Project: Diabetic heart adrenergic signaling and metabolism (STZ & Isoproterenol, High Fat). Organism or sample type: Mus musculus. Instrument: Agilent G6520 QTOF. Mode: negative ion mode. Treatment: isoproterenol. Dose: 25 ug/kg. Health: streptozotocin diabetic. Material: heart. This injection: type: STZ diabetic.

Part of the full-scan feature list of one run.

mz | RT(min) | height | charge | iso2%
361.289 | 3.77 | 9.3e2 | - | -
938.431 | 3.77 | 9.2e2 | - | -
926.464 | 3.77 | 8.6e2 | - | -
986.564 | 3.79 | 1.8e3 | 1 | -
195.059 | 3.79 | 1.6e3 | - | -
317.232 | 3.81 | 3.5e3 | 1 | -
960.617 | 3.81 | 1.8e3 | - | -
325.285 | 3.81 | 1.3e3 | - | -
188.035 | 3.81 | 1.2e3 | - | -
925.464 | 3.82 | 1.4e3 | - | -
177.155 | 3.82 | 1.1e3 | - | -
397.214 | 3.82 | 9.7e2 | - | -
286.244 | 3.82 | 9.4e2 | - | -
128.061 | 3.82 | 9.0e2 | - | -
231.200 | 3.84 | 1.4e3 | - | -
620.455 | 3.84 | 9.6e2 | - | -
982.413 | 3.84 | 9.1e2 | - | -
798.482 | 3.84 | 8.0e2 | 1 | -
959.613 | 3.86 | 2.5e3 | - | -
259.230 | 3.87 | 3.4e3 | 1 | -
801.477 | 3.87 | 1.5e3 | - | -
340.195 | 3.87 | 1.3e3 | - | -
312.145 | 3.87 | 8.4e2 | - | -
569.321 | 3.87 | 8.1e2 | - | -
1132.757 | 3.89 | 4.4e3 | 1 | 48
828.511 | 3.89 | 2.3e3 | 1 | -
485.291 | 3.91 | 3.7e3 | 1 | -
341.199 | 3.91 | 2.0e3 | - | -
686.374 | 3.91 | 8.2e2 | - | -
619.457 | 3.92 | 2.0e3 | - | -
291.219 | 3.92 | 1.7e3 | - | -
605.432 | 3.92 | 1.4e3 | - | -
487.306 | 3.92 | 1.3e3 | - | -
1131.740 | 3.92 | 1.1e3 | - | -
489.324 | 3.92 | 1.1e3 | - | -
802.506 | 3.92 | 9.7e2 | - | -
132.084 | 3.94 | 1.5e3 | - | -
687.383 | 3.94 | 1.1e3 | - | -
131.027 | 3.96 | 2.6e3 | - | -
363.309 | 3.96 | 2.4e3 | - | -
323.278 | 3.97 | 1.8e3 | - | -
1130.741 | 3.97 | 1.5e3 | 1 | -
748.502 | 3.99 | 2.2e3 | - | -
823.539 | 3.99 | 1.4e3 | - | -
338.300 | 4.01 | 3.5e3 | - | -
585.463 | 4.02 | 2.1e3 | - | -
321.228 | 4.02 | 1.8e3 | - | -
347.209 | 4.02 | 1.8e3 | - | -
824.521 | 4.02 | 1.6e3 | - | -
778.521 | 4.02 | 1.3e3 | - | -
420.293 | 4.02 | 1.1e3 | - | -
377.218 | 4.04 | 4.5e3 | 1 | -
788.514 | 4.04 | 4.5e3 | 1 | -
583.447 | 4.04 | 3.9e3 | 1 | -
337.180 | 4.04 | 3.7e3 | - | -
1112.944 | 4.04 | 1.7e3 | - | -
959.940 | 4.04 | 1.3e3 | - | -
821.502 | 4.06 | 4.1e3 | - | -
418.277 | 4.06 | 3.1e3 | - | -
1070.751 | 4.06 | 2.4e3 | 1 | 47
750.514 | 4.06 | 2.0e3 | - | -
491.289 | 4.06 | 1.7e3 | - | -
149.037 | 4.06 | 1.5e3 | - | -
829.516 | 4.06 | 1.2e3 | - | -
1066.811 | 4.07 | 2.4e3 | 1 | 59
373.218 | 4.07 | 2.3e3 | - | -
379.228 | 4.07 | 2.0e3 | - | -
107.029 | 4.07 | 1.9e3 | - | -
174.021 | 4.07 | 1.8e3 | - | -
685.372 | 4.07 | 1.7e3 | - | -
777.511 | 4.07 | 1.4e3 | - | -
318.994 | 4.07 | 1.4e3 | - | -
804.520 | 4.07 | 1.3e3 | - | -
784.465 | 4.09 | 3.7e3 | 1 | -
822.528 | 4.09 | 3.0e3 | - | -
261.211 | 4.09 | 2.5e3 | - | -
1082.744 | 4.09 | 2.0e3 | 1 | -
716.498 | 4.09 | 1.6e3 | - | -
777.500 | 4.09 | 1.2e3 | - | -
1058.746 | 4.09 | 1.2e3 | - | -
505.300 | 4.09 | 9.9e2 | - | -
1106.744 | 4.11 | 2.7e3 | 1 | -
824.531 | 4.11 | 1.6e3 | - | -
827.494 | 4.11 | 1.6e3 | - | -
325.175 | 4.11 | 1.3e3 | - | -
299.237 | 4.11 | 1.2e3 | - | -
745.475 | 4.12 | 3.5e3 | - | -
1060.760 | 4.14 | 2.5e3 | 1 | -
557.433 | 4.14 | 2.2e3 | - | -
838.518 | 4.14 | 1.7e3 | - | -
434.262 | 4.14 | 9.1e2 | - | -
632.471 | 4.15 | 1.7e3 | 1 | -
846.551 | 4.15 | 1.6e3 | - | -
851.523 | 4.15 | 1.4e3 | - | -
797.497 | 4.15 | 1.1e3 | - | -
1198.181 | 4.17 | 2.1e3 | - | -
848.506 | 4.17 | 2.0e3 | - | -
746.481 | 4.17 | 2.0e3 | - | -
237.210 | 4.17 | 1.7e3 | - | -
433.263 | 4.17 | 1.6e3 | - | -
217.150 | 4.17 | 8.4e2 | - | -
850.526 | 4.19 | 3.1e3 | 1 | -
95.008 | 4.19 | 3.0e3 | - | -
826.492 | 4.19 | 2.4e3 | - | -
263.192 | 4.19 | 1.7e3 | - | -
839.510 | 4.19 | 1.0e3 | - | -
394.278 | 4.19 | 9.8e2 | - | -
946.604 | 4.20 | 3.0e3 | 1 | -
876.543 | 4.20 | 2.4e3 | - | -
921.597 | 4.20 | 1.5e3 | 1 | -
219.030 | 4.20 | 1.5e3 | - | -
431.247 | 4.20 | 1.2e3 | - | -
798.508 | 4.20 | 1.1e3 | - | -
101.018 | 4.22 | 3.4e3 | - | -
351.311 | 4.22 | 2.8e3 | 1 | -
467.300 | 4.22 | 2.0e3 | 1 | -
743.456 | 4.22 | 1.8e3 | - | -
661.372 | 4.22 | 1.4e3 | - | -
818.515 | 4.22 | 1.3e3 | - | -
135.037 | 4.22 | 1.2e3 | - | -
872.548 | 4.22 | 1.2e3 | - | -
849.511 | 4.22 | 1.1e3 | - | -
524.259 | 4.22 | 1.0e3 | - | -
834.492 | 4.22 | 8.8e2 | 1 | -
121.025 | 4.22 | 8.0e2 | - | -
174.018 | 4.24 | 2.7e3 | - | -
344.216 | 4.24 | 2.2e3 | - | -
205.185 | 4.24 | 1.7e3 | - | -
210.064 | 4.24 | 1.6e3 | - | -
120.032 | 4.24 | 1.2e3 | - | -
341.095 | 4.24 | 1.2e3 | - | -
475.273 | 4.24 | 9.9e2 | - | -
823.532 | 4.24 | 8.6e2 | - | -
271.098 | 4.25 | 2.3e3 | - | -
852.519 | 4.25 | 1.6e3 | - | -
1093.958 | 4.25 | 1.2e3 | - | -
313.206 | 4.25 | 1.1e3 | - | -
524.265 | 4.25 | 1.0e3 | - | -
90.023 | 4.25 | 9.4e2 | - | -
1172.162 | 4.25 | 9.4e2 | - | -
203.171 | 4.25 | 9.0e2 | - | -
711.917 | 4.25 | 9.0e2 | - | -
71.009 | 4.27 | 3.5e3 | - | -
557.267 | 4.27 | 1.9e3 | - | -
241.081 | 4.27 | 1.1e3 | - | -
346.229 | 4.27 | 8.3e2 | - | -
325.296 | 4.29 | 3.1e3 | - | -
846.515 | 4.29 | 1.6e3 | - | -
683.571 | 4.29 | 8.3e2 | - | -
271.215 | 4.30 | 3.0e3 | 1 | -
176.032 | 4.30 | 1.4e3 | - | -
359.103 | 4.30 | 1.2e3 | - | -
208.060 | 4.30 | 8.1e2 | - | -
198.064 | 4.32 | 3.0e3 | - | -
218.023 | 4.32 | 2.9e3 | - | -
211.069 | 4.32 | 2.4e3 | - | -
345.227 | 4.32 | 2.4e3 | - | -
422.214 | 4.32 | 1.1e3 | - | -
877.550 | 4.32 | 1.1e3 | - | -
1148.167 | 4.32 | 8.6e2 | - | -
235.160 | 4.32 | 8.6e2 | - | -
646.588 | 4.32 | 8.4e2 | - | -
640.516 | 4.32 | 8.0e2 | - | -
182.065 | 4.32 | 8.0e2 | - | -
309.262 | 4.34 | 3.0e3 | - | -
156.055 | 4.34 | 1.8e3 | - | -
443.112 | 4.34 | 1.1e3 | - | -
573.377 | 4.34 | 1.0e3 | - | -
556.256 | 4.35 | 2.5e3 | - | -
465.128 | 4.35 | 1.4e3 | - | -
339.172 | 4.35 | 8.2e2 | - | -
683.564 | 4.35 | 8.0e2 | - | -
547.149 | 4.37 | 1.9e3 | - | -
531.255 | 4.37 | 1.6e3 | 1 | -
146.073 | 4.37 | 1.3e3 | - | -
533.267 | 4.37 | 9.1e2 | - | -
511.284 | 4.39 | 3.2e3 | 1 | -
255.121 | 4.39 | 2.6e3 | - | -
294.202 | 4.39 | 1.5e3 | - | -
797.504 | 4.39 | 1.4e3 | - | -
124.000 | 4.40 | 3.3e3 | - | -
312.121 | 4.40 | 1.5e3 | - | -
128.061 | 4.40 | 1.1e3 | - | -
556.140 | 4.40 | 8.7e2 | - | -
794.483 | 4.42 | 2.8e3 | - | -
223.977 | 4.42 | 1.6e3 | - | -
224.053 | 4.42 | 1.5e3 | - | -
108.015 | 4.42 | 1.2e3 | - | -
318.201 | 4.42 | 9.3e2 | - | -
657.553 | 4.42 | 8.9e2 | - | -
872.551 | 4.42 | 8.5e2 | - | -
154.938 | 4.42 | 8.4e2 | - | -
190.975 | 4.44 | 3.7e3 | - | -
609.355 | 4.44 | 1.1e3 | - | -
298.133 | 4.44 | 8.3e2 | - | -
959.590 | 4.45 | 4.2e3 | 1 | -
189.992 | 4.45 | 4.2e3 | - | -
554.138 | 4.45 | 1.7e3 | - | -
319.066 | 4.45 | 1.3e3 | - | -
321.227 | 4.45 | 1.1e3 | - | -
